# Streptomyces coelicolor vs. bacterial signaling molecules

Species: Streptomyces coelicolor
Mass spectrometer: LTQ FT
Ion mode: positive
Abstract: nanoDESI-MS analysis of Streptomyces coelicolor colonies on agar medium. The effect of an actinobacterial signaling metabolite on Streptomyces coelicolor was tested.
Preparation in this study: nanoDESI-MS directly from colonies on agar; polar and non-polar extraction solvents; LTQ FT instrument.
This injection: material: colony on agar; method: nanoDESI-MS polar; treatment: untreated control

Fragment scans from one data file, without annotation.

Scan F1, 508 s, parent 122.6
54.8	35
72.9	35
80.9	68
81.9	36
90.4	25
93.9	84
95.0	155
96.8	25
99.8	69
101.9	54
104.4	146
106.0	24
109.9	33
110.8	63
112.5	26
113.4	999
114.0	69
122.3	119

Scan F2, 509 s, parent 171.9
69.9	25
71.9	25
85.0	24
86.0	23
125.0	101
125.9	134
128.0	29
129.9	55
141.0	26
141.9	37
142.9	114
143.9	29
152.9	999
154.0	220
155.0	60
162.0	29
162.8	44
165.2	28

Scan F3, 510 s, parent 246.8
116.1	60
117.9	388
129.0	120
133.0	164
147.0	131
147.9	118
156.0	70
200.1	162
201.0	238
202.1	116
211.0	170
218.0	153
219.0	207
228.1	391
229.0	999
230.0	143
237.2	76
238.2	64

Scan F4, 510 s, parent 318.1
147.9	195
158.0	197
187.9	115
201.0	188
203.9	204
205.0	105
228.0	103
229.1	103
256.2	203
271.1	95
272.1	107
274.1	93
299.1	571
300.1	999
301.1	304
302.2	86
308.0	234
308.9	183

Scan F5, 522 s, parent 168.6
69.8	143
76.8	42
94.9	345
98.9	35
112.9	37
119.9	999
120.9	326
121.9	998
122.9	78
123.9	246
125.8	57
140.0	75
140.9	218
149.9	265
150.9	847
151.9	663
158.4	44
159.1	42

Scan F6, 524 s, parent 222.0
104.1	92
129.0	84
149.0	59
163.0	161
175.0	999
176.0	590
176.9	140
178.1	125
186.1	76
193.1	195
194.0	127
195.1	57
200.3	63
203.0	867
204.0	633
204.9	179
212.2	63
213.2	295

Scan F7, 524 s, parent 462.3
251.3	72
346.1	232
348.1	999
364.2	675
365.1	187
366.1	121
401.1	161
402.1	102
403.1	112
417.3	146
419.2	104
433.2	77
443.1	497
444.2	383
445.3	491
446.3	128
452.2	121
452.9	91

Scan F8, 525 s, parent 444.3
287.2	261
313.9	353
315.2	279
316.2	281
348.1	999
354.2	286
356.4	165
371.3	242
372.3	129
373.4	207
374.2	127
400.2	155
413.0	216
415.1	165
417.1	393
425.2	970
426.0	633
427.2	232

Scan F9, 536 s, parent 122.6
80.8	65
81.9	85
93.9	122
94.9	267
96.9	29
99.9	44
100.8	29
101.9	107
104.3	103
104.9	65
109.9	77
110.8	73
111.4	35
112.3	84
113.3	999
113.9	107
122.3	158
122.9	57

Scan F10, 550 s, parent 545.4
303.2	160
319.3	121
385.3	112
397.2	111
398.1	127
399.1	121
413.1	120
416.3	117
427.3	197
447.3	167
500.2	165
501.2	149
509.3	113
526.2	822
527.2	999
528.3	247
535.1	219
536.2	166

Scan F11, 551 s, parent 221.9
128.9	83
150.1	80
162.0	66
162.8	90
166.1	72
175.0	936
176.0	434
177.1	83
177.9	115
192.0	88
193.0	96
194.0	70
203.0	999
203.9	461
205.0	189
212.0	110
212.8	79
213.6	126

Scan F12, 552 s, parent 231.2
69.8	198
85.9	144
114.9	519
115.9	102
116.9	60
126.9	65
141.0	107
158.9	629
159.9	52
182.0	56
184.0	724
184.9	154
185.9	278
187.0	53
212.0	999
213.0	497
214.1	160
221.8	51

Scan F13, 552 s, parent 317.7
137.1	121
147.9	231
156.1	104
157.9	158
187.0	98
201.0	137
229.1	121
256.2	309
259.1	106
272.0	154
282.0	169
293.5	85
299.1	998
300.1	999
301.1	148
307.7	277
308.3	400
309.2	101

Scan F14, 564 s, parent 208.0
84.0	66
125.0	57
137.0	131
148.9	59
161.1	64
162.0	147
163.0	81
164.0	84
165.0	62
165.9	108
179.1	226
180.9	224
189.0	623
190.0	999
191.0	103
192.0	124
198.0	72
198.7	225

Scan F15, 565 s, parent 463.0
333.1	109
334.2	149
347.2	164
348.2	187
349.2	185
365.2	867
366.2	96
372.0	76
398.2	130
402.2	161
403.1	100
418.2	194
434.2	87
444.2	473
445.1	999
446.1	194
447.2	316
453.2	269

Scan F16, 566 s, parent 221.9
103.9	80
128.9	84
162.8	140
175.0	999
176.0	462
177.0	113
178.0	98
193.0	121
194.1	89
197.9	100
200.3	64
201.1	78
203.0	818
203.9	528
204.9	147
210.0	133
212.0	117
213.1	90

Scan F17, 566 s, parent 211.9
119.8	31
162.7	92
168.8	203
175.9	273
189.7	999
190.6	281
198.2	102
203.0	201
203.8	510

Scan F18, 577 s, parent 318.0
147.9	239
186.9	93
188.1	92
201.0	97
227.1	94
228.0	86
229.0	98
256.2	271
271.2	86
272.2	87
273.2	97
274.3	96
282.2	139
299.1	526
300.1	999
301.1	115
308.3	308
309.2	124

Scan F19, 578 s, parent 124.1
56.9	41
80.9	176
81.8	360
82.9	447
91.5	30
94.8	999
95.8	267
96.8	43
100.9	67
101.8	46
104.8	150
106.0	403
106.9	116
109.4	168
111.9	44
113.8	208
114.4	56
114.9	36

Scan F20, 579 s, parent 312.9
182.9	91
195.0	91
197.1	296
213.2	101
222.0	108
252.0	106
253.3	92
266.0	274
267.1	273
268.0	199
269.0	120
284.1	123
285.0	250
294.0	999
295.0	827
296.2	136
302.6	186
303.4	327

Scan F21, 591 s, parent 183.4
108.9	45
135.9	208
136.9	111
154.0	27
155.0	34
164.9	999
165.9	486

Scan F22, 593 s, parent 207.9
137.0	126
148.9	67
151.1	46
161.0	88
162.0	141
164.0	53
165.0	60
165.9	54
178.0	71
179.0	303
180.1	74
181.1	73
188.9	595
189.9	999
190.9	109
192.1	46
197.9	126
198.5	63

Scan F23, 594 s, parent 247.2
116.0	66
117.9	358
129.9	66
132.9	144
147.0	107
147.9	122
200.1	110
201.0	210
202.0	214
211.0	141
218.0	165
219.0	215
228.0	307
229.0	999
230.0	285
230.9	82
238.0	77
239.0	82

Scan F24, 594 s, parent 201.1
86.1	78
131.0	44
143.0	113
146.1	268
154.8	242
158.0	255
159.2	51
160.0	48
161.0	43
170.0	379
174.1	108
182.0	224
183.2	127
184.1	218
185.0	48
186.2	42
190.9	999
191.6	67

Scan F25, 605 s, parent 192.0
61.7	87
118.9	91
122.9	52
145.0	121
146.1	46
147.0	88
149.0	63
149.8	92
162.0	316
162.5	45
164.0	67
173.0	849
174.1	531
174.8	78
179.9	47
182.0	54
182.9	999
183.6	194

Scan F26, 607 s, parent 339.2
163.0	33
170.1	42
184.0	41
195.1	44
198.1	60
210.0	37
212.1	71
223.1	31
226.1	49
240.2	66
254.2	42
268.1	48
282.2	32
303.2	416
304.3	119
320.1	97
321.2	999
322.1	252

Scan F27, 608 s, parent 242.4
86.0	21
111.8	27
128.9	60
152.9	37
195.1	28
196.0	78
197.0	58
198.0	21
212.0	56
214.1	28
215.1	31
223.1	66
224.0	140
225.0	999
226.0	282
232.5	20

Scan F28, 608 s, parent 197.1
83.9	131
112.9	202
114.0	53
129.0	308
138.0	124
141.0	246
149.9	126
150.9	157
151.9	104
154.0	56
166.0	65
167.0	61
168.0	999
169.0	183
170.1	62
178.1	84
179.1	169
180.0	59

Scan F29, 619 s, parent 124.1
79.9	134
80.9	170
81.8	562
82.8	464
84.0	46
94.9	999
95.9	593
99.9	45
101.0	157
104.0	43
105.1	284
106.0	311
106.8	112
110.0	41
111.7	107
113.9	774
114.4	252
115.1	55

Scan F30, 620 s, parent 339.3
163.1	38
170.0	39
184.0	49
195.0	37
198.1	50
210.0	31
212.1	77
226.1	70
240.1	40
254.2	58
268.2	56
282.2	37
303.3	428
304.2	48
320.2	110
321.2	999
322.2	133
329.5	45
